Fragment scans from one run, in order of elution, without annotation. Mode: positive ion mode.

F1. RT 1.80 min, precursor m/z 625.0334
393.9706 3
413.9768 2
455.9880 2
475.9939 3
477.9895 5
540.0068 13
558.0161 4
622.0283 100
623.0310 19

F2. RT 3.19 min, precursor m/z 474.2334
102.0911 9
115.0394 9
123.1185 25
159.0652 16
203.0549 13
216.1237 56
260.1126 100
286.1271 11
472.2477 13
474.2388 30

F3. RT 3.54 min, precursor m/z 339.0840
124.0756 8
136.0757 39
137.0778 10
138.0912 4
163.1096 3
164.0712 100
165.0751 15
166.0831 4
182.0820 12
322.1996 4

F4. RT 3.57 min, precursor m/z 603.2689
227.0594 22
245.0701 41
246.0741 4
263.0807 56
264.0830 6
281.0914 4
415.1643 100
416.1678 21
417.1682 4
433.1742 5

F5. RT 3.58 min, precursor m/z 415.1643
171.0320 4
209.0494 23
227.0590 61
228.0622 7
245.0700 100
246.0740 10
263.0800 73
264.0851 6
281.0902 5
415.1636 6

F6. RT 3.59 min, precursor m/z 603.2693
227.0600 21
245.0709 42
246.0728 6
263.0804 60
264.0839 7
281.0945 3
415.1649 100
416.1681 20
417.1702 9
433.1708 6

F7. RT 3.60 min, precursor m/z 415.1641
191.0387 7
209.0493 18
227.0584 69
245.0695 100
246.0761 12
263.0800 56
264.0922 6
281.0923 10
412.2631 11
413.2487 6

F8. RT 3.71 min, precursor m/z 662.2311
249.0912 3
253.0865 3
267.1021 21
268.1060 4
277.0873 2
285.1121 3
295.0969 100
296.1004 20
297.1024 3
313.1077 11

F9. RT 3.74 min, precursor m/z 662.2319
249.0924 4
253.0867 3
267.1023 23
268.1042 4
277.0884 3
285.1155 3
295.0970 100
296.1005 18
313.1084 11
314.1123 2

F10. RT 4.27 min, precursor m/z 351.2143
120.0880 6
123.0804 7
152.0685 5
164.0723 11
250.1400 5
275.2011 7
293.1305 9
332.2296 7
349.1940 17
351.2120 100

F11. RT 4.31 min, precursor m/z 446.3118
110.0717 13
133.0649 11
136.0628 28
142.0861 34
156.0762 10
160.0969 100
161.0986 16
260.1861 26
404.2886 9
446.3085 20

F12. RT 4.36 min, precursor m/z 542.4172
142.1230 19
227.2116 6
244.2394 19
286.2477 6
314.2451 12
437.3427 7
508.4139 5
524.4061 41
525.4071 15
542.4153 100

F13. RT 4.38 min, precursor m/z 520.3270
248.1637 1
384.2552 2
385.2502 1
402.2645 5
403.2629 2
420.2724 5
477.1224 2
517.3118 2
518.3179 2
520.3279 100

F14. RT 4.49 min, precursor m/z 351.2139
135.0807 6
164.0705 5
293.1429 6
303.1676 5
333.2028 5
334.2020 9
335.2277 6
349.1648 10
349.1948 18
351.2144 100

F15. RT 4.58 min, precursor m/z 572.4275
128.1075 13
256.2029 8
293.2114 8
494.3957 40
495.3957 8
512.4032 28
513.4086 7
536.4048 13
570.4459 10
572.4268 100

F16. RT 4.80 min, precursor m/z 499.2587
251.0971 10
269.1065 49
287.1181 65
288.1201 9
305.1276 100
306.1322 15
323.1371 11
386.2690 22
404.2823 15
499.2595 13

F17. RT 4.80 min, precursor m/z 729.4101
269.1089 16
287.1187 18
305.1297 62
306.1313 6
323.1385 5
351.2116 4
499.2593 100
500.2619 35
501.2690 5
517.2654 8

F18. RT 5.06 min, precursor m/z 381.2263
119.0847 16
147.1157 13
175.0734 9
179.0683 14
209.0782 10
215.0810 11
319.2615 11
320.2589 9
363.2495 9
381.2282 100

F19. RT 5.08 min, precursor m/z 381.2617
119.0836 5
121.1046 7
135.0848 7
135.1161 5
163.0714 9
164.1168 5
237.1161 7
379.2109 6
379.2499 13
381.2589 100

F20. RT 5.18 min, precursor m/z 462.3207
105.0686 3
136.0594 4
137.0462 5
169.0908 4
416.2446 3
459.3150 7
460.2641 6
460.2970 5
460.3398 21
462.3209 100

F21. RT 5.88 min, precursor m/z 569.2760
97.0680 2
179.1055 2
181.0821 2
188.0909 2
209.0782 2
220.0389 2
232.1312 2
523.2440 3
567.2615 8
569.2759 100

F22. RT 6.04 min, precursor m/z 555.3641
123.0402 16
181.0853 12
253.1070 8
295.1490 10
495.3460 37
496.3535 21
524.7760 16
525.2769 8
553.2936 9
555.3671 100

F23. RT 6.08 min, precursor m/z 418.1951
133.0658 37
281.1788 39
295.1973 38
299.1914 59
313.2024 27
317.2003 99
359.1569 15
377.1673 87
395.1787 100
413.1890 30

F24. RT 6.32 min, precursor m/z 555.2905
121.0626 4
123.0398 4
181.0866 3
237.1080 6
253.1407 3
397.1961 3
423.2518 5
496.2803 4
553.2412 7
555.2966 100

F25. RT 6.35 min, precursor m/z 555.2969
139.0752 8
181.0874 10
193.0870 8
197.0838 8
237.1055 10
239.1202 6
423.2572 7
496.2904 6
553.3569 7
555.2985 100

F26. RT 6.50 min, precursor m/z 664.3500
123.0414 7
197.0786 4
347.2192 5
563.2612 53
564.2701 18
565.2736 5
604.3173 10
661.4255 6
662.4435 5
664.3500 100

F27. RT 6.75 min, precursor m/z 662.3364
123.0414 6
181.0851 6
311.1423 7
517.2610 9
561.2528 60
562.2515 35
602.3154 16
603.3091 5
659.4205 7
662.3334 100

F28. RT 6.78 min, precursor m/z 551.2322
119.0892 2
123.0406 2
223.0936 2
479.2339 4
480.2520 3
489.2998 2
492.2149 4
507.2362 4
523.2376 4
551.2322 100

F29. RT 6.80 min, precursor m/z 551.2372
492.2118 25
493.2611 20
507.2385 24
508.2075 20
521.2546 100
522.2584 24
523.2363 39
523.2734 90
524.2688 33
525.2872 32

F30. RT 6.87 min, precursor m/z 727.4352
89.0608 4
165.0925 3
177.1110 3
247.2080 4
297.1331 3
369.1865 3
407.2082 3
683.3895 3
724.3616 3
727.4344 100

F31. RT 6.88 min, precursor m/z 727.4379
89.0595 6
123.0413 3
166.0928 3
237.1120 2
247.2038 4
331.1796 2
451.2279 3
724.4977 4
725.4197 4
727.4338 100

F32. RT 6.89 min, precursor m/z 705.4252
124.0796 2
133.0865 6
247.2086 2
291.2330 2
311.1514 2
329.1529 2
411.2192 3
661.3935 2
661.8989 2
705.4218 100

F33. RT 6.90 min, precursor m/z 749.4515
89.0600 4
163.1133 3
166.0901 4
177.1101 3
191.1116 3
254.1456 4
291.2332 4
341.2058 3
747.4470 3
749.4480 100

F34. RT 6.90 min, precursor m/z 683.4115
89.0604 3
123.0417 2
133.0867 3
177.1087 2
235.1308 3
247.2089 3
381.1959 2
680.4203 2
681.4633 2
683.4078 100

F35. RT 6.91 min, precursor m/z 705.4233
89.0593 3
133.0857 3
177.1164 2
247.2067 3
291.2352 2
363.2129 3
451.2322 2
662.3872 2
702.9029 3
705.4225 100

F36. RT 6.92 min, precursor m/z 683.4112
133.0860 3
133.1017 2
209.1176 2
237.1107 3
451.2353 2
680.4911 2
680.8979 2
681.3914 2
681.4444 2
683.4075 100

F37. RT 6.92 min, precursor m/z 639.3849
121.0661 2
123.0426 2
181.0841 3
341.2074 4
351.1837 3
363.2122 2
636.3649 4
637.3708 2
637.4391 3
639.3818 100

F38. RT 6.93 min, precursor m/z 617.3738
319.2243 18
331.9564 10
393.9721 22
413.9757 16
455.9893 10
475.9959 16
477.9896 31
540.0085 68
558.0159 21
617.3705 100

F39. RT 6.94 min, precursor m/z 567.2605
479.2100 4
495.2757 3
523.2687 8
524.2748 3
537.2454 4
539.2639 6
540.2695 3
549.2510 3
565.2461 89
567.2607 100

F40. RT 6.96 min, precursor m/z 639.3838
121.0657 7
123.0800 6
339.2228 9
341.2085 13
353.1994 10
357.2336 20
367.1693 6
637.3683 9
637.4300 14
639.3829 100

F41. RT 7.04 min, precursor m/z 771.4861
107.0862 4
197.0785 4
237.1155 5
271.1200 4
353.1561 5
393.1931 4
397.1831 5
464.2462 4
771.4861 100

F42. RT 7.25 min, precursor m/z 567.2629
181.0828 8
464.2614 8
495.2809 10
523.2722 64
524.2760 34
537.2493 8
547.2339 10
565.2445 100
565.3672 10
567.2604 34

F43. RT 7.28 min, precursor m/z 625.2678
393.9731 4
455.9877 3
475.9930 3
477.9913 7
540.0054 13
541.0135 3
558.0148 4
622.0288 100
623.0331 25
625.2651 2

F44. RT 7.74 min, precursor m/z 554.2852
281.1357 5
478.2373 22
479.2446 12
523.2711 13
524.2684 9
535.2718 13
536.2660 7
551.2655 100
552.2683 72
554.2852 44

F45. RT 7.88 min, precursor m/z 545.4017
137.0578 3
181.0837 5
197.0800 4
211.0924 3
255.1279 4
295.1540 3
521.2491 7
542.2715 6
543.3512 4
545.4039 100

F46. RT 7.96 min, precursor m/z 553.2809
179.0688 11
237.1022 7
496.2796 7
523.2710 30
524.2739 11
535.2750 28
536.2758 10
550.6362 16
551.2693 100
553.2802 69

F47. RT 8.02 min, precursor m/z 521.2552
433.2157 1
434.2327 1
449.2713 2
450.2788 1
462.2431 5
463.2443 2
493.2621 2
494.2658 1
519.2617 21
521.2552 100

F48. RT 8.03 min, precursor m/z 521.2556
434.2509 1
448.2240 1
449.2714 4
450.2761 2
462.2420 6
463.2426 3
493.2566 3
494.2642 2
519.2617 11
521.2552 100

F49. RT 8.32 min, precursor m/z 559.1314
123.0436 9
181.0849 5
224.0670 4
237.1116 6
283.1200 4
295.1538 4
301.2166 4
557.2852 4
557.3977 5
559.1315 100

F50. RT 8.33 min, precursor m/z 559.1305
123.0828 9
179.0981 8
223.0964 9
237.1092 19
271.1151 8
285.1268 8
289.1455 9
311.1523 10
557.2458 9
559.1315 100

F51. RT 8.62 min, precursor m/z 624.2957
393.9723 3
455.9899 3
475.9959 3
477.9888 6
540.0065 11
558.0161 4
622.0286 100

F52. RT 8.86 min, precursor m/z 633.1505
123.0409 9
137.0564 7
137.0962 5
237.1067 6
267.1161 4
271.1153 4
329.1606 4
358.0760 4
631.4690 5
633.1519 100

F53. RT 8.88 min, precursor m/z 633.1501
123.0439 4
137.0587 3
152.0804 3
181.0856 5
197.0795 6
209.0805 3
223.0942 4
253.1434 3
301.0569 3
633.1506 100

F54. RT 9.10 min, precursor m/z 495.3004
123.0427 11
179.0678 8
193.0853 5
209.0774 5
221.1143 6
237.1104 8
295.1522 8
311.1534 5
323.1503 5
495.2996 100

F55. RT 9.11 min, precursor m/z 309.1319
88.0776 65
95.0872 98
97.0659 63
109.1018 73
121.0989 60
179.0701 79
249.1094 100
251.1276 82
253.1454 73
307.1495 75

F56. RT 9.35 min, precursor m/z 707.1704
123.0429 6
137.0580 4
181.0841 4
197.0812 5
209.0776 4
329.1532 4
356.0742 4
369.1890 4
705.3849 4
707.1703 100

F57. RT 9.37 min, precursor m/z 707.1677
123.0403 2
123.0809 2
137.0586 2
223.0629 2
237.1105 3
311.1452 2
355.0692 3
356.0684 2
357.0702 4
707.1677 100

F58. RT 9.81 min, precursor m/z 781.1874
123.0408 3
137.0569 4
195.1019 3
197.0783 3
237.1111 4
299.0638 5
355.0681 5
356.0722 6
357.0729 6
781.1871 100

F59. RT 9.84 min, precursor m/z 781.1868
123.0430 3
209.0803 5
223.0660 4
237.1099 7
253.1093 3
351.1782 4
355.0690 3
356.0675 6
357.0719 4
781.1853 100

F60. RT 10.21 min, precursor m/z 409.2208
123.0427 37
179.0682 51
193.0829 33
221.1129 21
223.0932 33
235.0924 25
237.1095 100
349.2013 29
407.2042 35
409.2178 47

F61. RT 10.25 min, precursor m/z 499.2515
123.0426 80
177.0889 31
179.0687 44
181.0839 40
195.0988 34
235.1306 28
237.1102 100
295.1526 39
309.1683 28
497.2724 38

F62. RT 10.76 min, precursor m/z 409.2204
123.0418 39
179.0697 77
181.0823 28
195.1003 28
223.0944 38
237.1103 100
349.1646 32
351.1758 41
407.2068 31
409.2200 73

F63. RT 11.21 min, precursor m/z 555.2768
123.0418 100
179.0695 39
181.0822 61
193.0836 40
195.1000 42
209.0795 39
235.1289 35
237.1104 88
295.1514 47
553.2928 42

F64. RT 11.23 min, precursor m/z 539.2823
123.0425 7
181.0856 5
195.0991 4
237.1101 12
281.2963 11
282.2799 100
283.2833 22
295.1548 4
299.3064 15
300.3106 5

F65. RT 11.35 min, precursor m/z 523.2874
123.0409 76
179.0692 57
181.0830 85
193.0847 73
235.1304 50
237.1100 100
251.1282 56
295.1542 78
351.1786 70
521.2928 60

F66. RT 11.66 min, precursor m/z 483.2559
123.0424 71
179.0677 41
181.0836 41
195.0987 46
209.0790 42
223.0934 38
237.1101 100
295.1519 71
481.2716 35
483.2574 36

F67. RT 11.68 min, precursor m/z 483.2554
123.0420 100
137.0562 30
179.0679 62
181.0845 47
195.0995 48
209.0796 30
235.1314 35
237.1127 92
295.1542 65
483.2529 37

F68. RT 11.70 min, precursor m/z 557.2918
123.0430 69
137.0571 48
181.0833 71
197.0788 54
209.0799 45
235.1322 39
237.1113 100
251.1267 52
295.1508 45
311.1439 50

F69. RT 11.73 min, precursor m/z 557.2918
123.0421 100
137.0581 38
181.0837 71
193.0831 42
195.0995 48
211.0944 35
237.1104 78
251.1234 35
295.1505 46
555.2857 44

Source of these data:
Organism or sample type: Ceratotherium simum simum
MS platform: maXis
Preparation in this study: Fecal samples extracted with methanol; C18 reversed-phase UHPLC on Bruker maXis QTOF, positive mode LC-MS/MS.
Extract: methanol
Method: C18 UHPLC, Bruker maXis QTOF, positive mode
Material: feces
Project: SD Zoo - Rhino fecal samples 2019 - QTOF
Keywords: rhino, transition, fecal metabolome
MassIVE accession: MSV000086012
